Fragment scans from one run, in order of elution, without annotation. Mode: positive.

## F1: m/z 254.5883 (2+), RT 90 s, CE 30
76.022|15; 80.948|18; 84.045|57
102.055|5; 110.061|21; 128.071|7
130.049|50; 156.065|100; 157.069|6
161.097|7; 162.022|18; 171.560|5
173.092|13; 179.049|39; 189.033|5
232.074|13; 233.059|23; 245.058|5
291.062|5; 298.086|5; 308.089|17
344.093|7

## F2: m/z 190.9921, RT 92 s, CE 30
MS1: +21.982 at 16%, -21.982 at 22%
57.071|13; 59.050|4; 62.983|35
88.040|12; 93.038|11; 95.017|3
100.022|5; 105.001|5; 127.095|10
127.955|3; 128.951|2; 135.083|7
144.987|6; 146.027|56; 147.002|7
162.014|12; 163.978|3; 174.013|2
174.148|3; 177.957|4; 190.993|100

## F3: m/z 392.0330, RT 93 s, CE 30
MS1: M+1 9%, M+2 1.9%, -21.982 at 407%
124.937|100; 142.948|7; 256.980|6
290.085|20; 374.023|26; 392.033|19

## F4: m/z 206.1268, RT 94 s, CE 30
60.082|28; 61.085|14; 85.029|100
86.033|71; 87.033|10; 145.049|15
146.054|27; 146.982|17; 206.129|24

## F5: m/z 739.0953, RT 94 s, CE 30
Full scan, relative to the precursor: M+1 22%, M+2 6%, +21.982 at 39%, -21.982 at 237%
124.938|31; 256.981|5; 290.085|10
374.023|34; 392.033|100; 393.036|7

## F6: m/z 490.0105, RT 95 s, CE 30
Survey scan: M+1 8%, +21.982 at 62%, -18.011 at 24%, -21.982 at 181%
124.937|61; 158.043|4; 222.914|4
256.981|6; 290.086|16; 374.023|40
392.033|100; 393.036|6

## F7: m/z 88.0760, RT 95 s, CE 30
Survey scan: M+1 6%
70.066|26; 71.013|1; 72.999|2
88.076|100

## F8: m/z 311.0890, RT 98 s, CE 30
60.991|6; 76.022|41; 77.025|6
78.018|100; 84.045|24; 118.013|11
130.049|28; 131.054|5; 144.027|7
146.007|17; 162.022|17; 163.025|8
164.017|81; 165.020|9; 172.023|6
179.050|9; 180.052|5; 181.044|49
182.047|7; 235.053|20; 247.053|6
293.060|5

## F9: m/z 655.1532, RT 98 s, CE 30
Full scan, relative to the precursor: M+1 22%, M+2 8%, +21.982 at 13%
136.062|100; 348.070|29

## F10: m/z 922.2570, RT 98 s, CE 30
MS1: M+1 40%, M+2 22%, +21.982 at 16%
76.022|8; 162.022|13; 179.049|77
233.059|21; 308.089|100; 309.092|6

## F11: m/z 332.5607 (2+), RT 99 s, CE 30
97.029|13; 123.056|100; 124.059|5
136.062|78; 203.025|4; 232.084|4
348.069|11; 428.034|6

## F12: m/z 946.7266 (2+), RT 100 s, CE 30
136.061|43; 144.012|5; 162.022|32
179.050|82; 232.084|30; 233.060|29
291.064|4; 308.089|100; 309.097|10
330.075|21; 331.078|6; 332.074|7
348.067|5; 428.040|90; 429.043|9
444.091|4; 524.055|85; 525.058|12
542.074|43; 543.070|6; 664.120|15

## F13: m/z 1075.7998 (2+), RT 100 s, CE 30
162.022|11; 179.049|37; 233.059|12
308.089|100; 309.092|9

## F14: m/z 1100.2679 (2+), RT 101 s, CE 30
162.022|28; 179.049|70; 232.083|19
233.059|21; 308.089|100; 309.092|9
330.074|7; 428.040|61; 429.042|6
524.056|82; 525.059|10; 542.065|53
543.072|7; 664.120|27; 665.128|5

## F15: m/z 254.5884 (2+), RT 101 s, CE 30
76.022|16; 84.045|53; 85.029|5
110.061|21; 128.070|6; 130.051|52
156.066|100; 157.070|6; 161.096|10
162.022|19; 171.559|7; 173.092|19
179.049|38; 184.060|5; 189.032|5
200.563|8; 232.076|13; 233.059|20
245.057|5; 291.062|5; 308.089|16
344.095|7

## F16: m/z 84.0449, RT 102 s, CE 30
55.055|1; 56.050|19; 84.045|100

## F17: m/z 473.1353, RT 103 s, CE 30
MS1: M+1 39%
64.007|5; 76.022|32; 130.051|12
162.021|55; 179.049|100; 180.053|5
184.074|7; 197.128|4; 223.215|4
233.059|38; 257.823|4; 308.089|24
342.237|6; 440.967|5

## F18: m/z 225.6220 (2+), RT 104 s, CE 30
56.051|65; 61.011|25; 70.857|8
72.082|10; 74.061|17; 84.081|37
102.055|7; 104.053|100; 129.102|47
130.086|36; 145.098|29; 147.112|73
151.098|10; 155.082|7; 160.079|11
164.970|5; 165.093|5; 173.092|9
176.981|5; 200.139|6; 218.150|36
319.197|23

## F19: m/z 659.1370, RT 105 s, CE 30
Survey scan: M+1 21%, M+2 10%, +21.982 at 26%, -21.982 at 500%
136.062|13; 223.013|26; 301.042|5
330.074|7; 334.047|7; 335.027|13
352.057|100; 353.056|6

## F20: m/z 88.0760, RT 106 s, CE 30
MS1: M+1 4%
69.071|1; 70.066|25; 72.999|2
88.076|100

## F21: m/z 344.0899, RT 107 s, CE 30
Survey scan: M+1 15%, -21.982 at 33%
197.038|1; 225.071|1; 269.057|9
298.087|1; 326.079|20; 327.082|1
344.094|100

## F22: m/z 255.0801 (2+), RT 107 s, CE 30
76.022|29; 84.045|95; 85.029|13
98.061|7; 110.061|20; 128.071|24
130.049|29; 156.065|100; 161.096|15
162.022|31; 172.051|9; 174.076|65
177.558|10; 179.049|49; 200.563|29
223.566|7; 232.077|7; 233.059|26
245.058|8; 291.062|10; 308.089|17
344.096|6

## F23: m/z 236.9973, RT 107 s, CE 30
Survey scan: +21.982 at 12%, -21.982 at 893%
62.983|8; 103.013|17; 131.008|5
132.987|100; 147.003|12; 156.988|5
236.999|19

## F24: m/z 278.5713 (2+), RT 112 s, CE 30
60.924|8; 61.888|7; 76.040|12
84.045|100; 100.235|7; 125.071|11
130.051|80; 149.023|52; 177.033|25
181.098|32; 188.039|8; 195.026|8
223.076|24; 231.044|17; 233.059|11
235.022|14; 236.175|8; 251.068|18
255.650|10; 261.185|8; 298.053|25
364.065|8

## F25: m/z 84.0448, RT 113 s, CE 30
55.055|1; 56.051|19; 84.045|100

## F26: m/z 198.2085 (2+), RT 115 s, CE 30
58.066|95; 69.071|4; 71.121|5
74.097|20; 84.081|4; 100.076|8
140.144|100; 141.147|8; 143.155|5
166.048|5; 198.208|17; 256.275|79
257.277|11; 282.290|14

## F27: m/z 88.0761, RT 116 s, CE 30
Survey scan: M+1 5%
70.066|30; 72.999|2; 88.076|100

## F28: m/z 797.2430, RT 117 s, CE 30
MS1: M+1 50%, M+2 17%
152.032|100; 281.074|12

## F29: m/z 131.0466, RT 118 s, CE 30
84.045|100; 85.048|15

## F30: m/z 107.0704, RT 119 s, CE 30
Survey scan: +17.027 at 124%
60.046|42; 72.902|47; 80.050|100

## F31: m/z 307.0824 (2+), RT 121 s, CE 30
76.040|24; 84.045|95; 102.055|4
130.051|100; 131.045|7; 140.016|7
142.050|6; 162.022|17; 177.032|31
179.049|31; 199.071|5; 209.005|8
211.020|9; 231.044|39; 233.059|9
235.022|21; 243.044|13; 257.078|11
267.055|4; 355.072|15

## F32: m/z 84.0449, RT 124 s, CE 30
55.055|1; 56.050|23; 84.045|100

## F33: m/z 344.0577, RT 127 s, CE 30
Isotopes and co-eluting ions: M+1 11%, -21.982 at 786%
124.038|9; 152.032|61; 170.042|100
197.004|7; 215.015|100; 216.021|4
238.975|5; 284.038|9; 344.058|80

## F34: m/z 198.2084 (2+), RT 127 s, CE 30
58.066|100; 69.071|4; 71.812|4
74.097|26; 84.082|5; 100.076|11
140.144|94; 141.147|7; 143.155|8
152.071|16; 161.664|4; 181.049|10
198.208|19; 256.275|67; 257.277|13
282.288|14

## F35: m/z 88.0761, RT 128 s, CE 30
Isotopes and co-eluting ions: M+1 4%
69.071|1; 70.066|26; 72.999|2
88.076|100

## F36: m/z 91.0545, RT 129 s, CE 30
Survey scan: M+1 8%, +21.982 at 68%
65.039|11; 70.066|1; 72.082|21
72.938|1; 74.061|1; 91.055|100

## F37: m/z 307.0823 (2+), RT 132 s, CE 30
76.040|25; 84.045|97; 85.048|4
102.055|6; 130.051|100; 131.045|6
140.016|7; 142.050|4; 148.062|7
149.065|4; 162.022|27; 177.033|29
179.049|40; 199.073|5; 209.005|8
211.020|10; 231.044|34; 233.060|11
235.022|21; 243.044|13; 257.078|8
355.078|13

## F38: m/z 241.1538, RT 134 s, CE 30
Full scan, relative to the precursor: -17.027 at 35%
55.055|1; 56.050|1; 57.071|1
84.045|1; 85.029|1; 135.117|1
136.040|1; 153.065|2; 154.050|2
155.027|1; 165.064|2; 166.050|1
168.088|1; 194.046|4; 195.047|2
196.082|3; 241.154|100

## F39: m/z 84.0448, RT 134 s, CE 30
55.055|1; 56.051|19; 84.045|100

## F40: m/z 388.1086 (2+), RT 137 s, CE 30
69.034|12; 70.140|8; 74.007|29
76.040|28; 81.034|7; 84.045|47
85.029|8; 97.029|9; 127.039|22
130.051|100; 177.032|37; 208.060|18
231.044|33; 235.022|9; 238.072|8
243.044|24; 245.059|11; 257.079|8
355.071|23; 386.102|19; 421.080|7
434.122|10

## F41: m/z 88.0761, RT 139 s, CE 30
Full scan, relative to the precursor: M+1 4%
70.066|24; 72.999|2; 88.076|100

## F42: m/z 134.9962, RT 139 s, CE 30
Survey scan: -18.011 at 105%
58.063|18; 84.960|21; 91.055|100
95.050|46; 107.050|100; 119.049|26

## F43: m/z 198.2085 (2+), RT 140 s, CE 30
58.066|100; 59.069|5; 70.710|6
74.097|33; 83.086|4; 100.076|11
140.144|94; 141.147|11; 143.155|4
153.067|10; 198.208|19; 256.275|78
257.279|12; 282.289|11

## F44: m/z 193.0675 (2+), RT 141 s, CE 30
56.051|45; 75.027|5; 88.022|19
90.038|10; 130.051|25; 136.062|100
137.067|5; 146.027|6; 170.065|82
170.567|12; 176.038|52; 284.083|19

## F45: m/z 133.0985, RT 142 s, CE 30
69.071|9; 81.925|4; 86.097|100
87.100|19

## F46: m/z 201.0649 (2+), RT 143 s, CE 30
56.050|31; 74.025|28; 102.055|9
136.062|100; 137.067|4; 192.552|13
300.078|10

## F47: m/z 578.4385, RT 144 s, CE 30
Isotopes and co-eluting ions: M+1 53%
58.990|9; 136.062|100; 215.084|11
226.112|34; 317.115|30

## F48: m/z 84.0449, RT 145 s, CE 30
55.055|1; 56.051|19; 84.045|100

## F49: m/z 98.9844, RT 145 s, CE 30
53.039|1; 55.055|2; 70.066|1
71.050|3; 72.045|1; 81.071|2
82.030|1; 83.014|2; 98.984|100

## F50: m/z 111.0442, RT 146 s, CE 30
55.055|34; 82.066|19; 83.050|27
111.044|100

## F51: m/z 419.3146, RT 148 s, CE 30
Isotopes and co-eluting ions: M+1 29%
57.071|44; 71.087|100; 85.102|53
149.024|78

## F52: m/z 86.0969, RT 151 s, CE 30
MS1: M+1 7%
53.003|6; 57.058|4; 69.071|24
86.097|100

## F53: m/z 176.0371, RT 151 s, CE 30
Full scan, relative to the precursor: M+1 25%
84.045|10; 86.006|8; 88.022|79
89.025|4; 112.022|6; 114.957|5
117.980|4; 123.056|5; 130.033|100
131.036|5; 148.043|9; 176.038|37

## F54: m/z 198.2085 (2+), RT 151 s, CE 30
58.066|89; 69.071|5; 69.668|12
74.097|26; 81.070|4; 83.086|11
97.727|5; 100.076|11; 121.101|4
138.067|34; 140.144|100; 141.147|8
143.155|8; 161.664|5; 180.076|31
198.208|23; 256.275|69; 257.278|7
282.290|13

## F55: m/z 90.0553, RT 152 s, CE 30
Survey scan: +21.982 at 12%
70.066|6; 71.069|14; 72.082|100
72.938|5

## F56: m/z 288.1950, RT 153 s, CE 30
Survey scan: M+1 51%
70.066|7; 76.020|4; 86.097|6
91.054|7; 95.050|5; 107.049|26
119.086|100; 135.080|28; 138.090|4
175.120|6; 199.761|5

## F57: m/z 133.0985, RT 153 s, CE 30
70.527|13; 81.886|6; 86.097|100
87.100|21

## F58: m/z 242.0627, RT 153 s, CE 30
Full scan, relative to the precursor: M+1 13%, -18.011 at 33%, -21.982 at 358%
57.071|7; 69.071|6; 81.071|5
83.086|7; 86.097|13; 95.086|6
113.021|10; 124.038|12; 170.042|7
183.911|6; 242.062|100

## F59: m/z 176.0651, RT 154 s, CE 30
84.045|17; 86.007|9; 88.022|60
105.001|6; 112.022|8; 114.957|4
123.056|7; 130.032|100; 131.036|5
148.043|14

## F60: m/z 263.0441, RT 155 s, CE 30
86.097|98; 132.102|100

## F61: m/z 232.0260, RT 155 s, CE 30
86.097|100; 158.027|4; 174.129|4
188.036|10; 204.032|6; 232.027|5

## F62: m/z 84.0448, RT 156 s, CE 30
55.055|1; 56.050|20; 84.045|100

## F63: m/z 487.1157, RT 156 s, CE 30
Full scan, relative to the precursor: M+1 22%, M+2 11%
76.022|9; 152.037|100; 162.022|11
179.049|39; 184.060|6; 197.059|11
205.064|11; 233.059|43; 245.058|4
269.062|6; 281.078|4; 290.080|5
308.089|15; 309.075|35; 384.087|32
412.081|8

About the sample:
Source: Homo sapiens
Instrument: Agilent 6545 QTOF
Sample: strain: MDA-MB-231; genotype: control (empty vector); material: breast cancer cells; extract: 80% methanol; chromatography: Reversed phase; Agilent InfityLab Poroshell 120 SB-C18 (100 x 2.1mm, 2.7um)
Study: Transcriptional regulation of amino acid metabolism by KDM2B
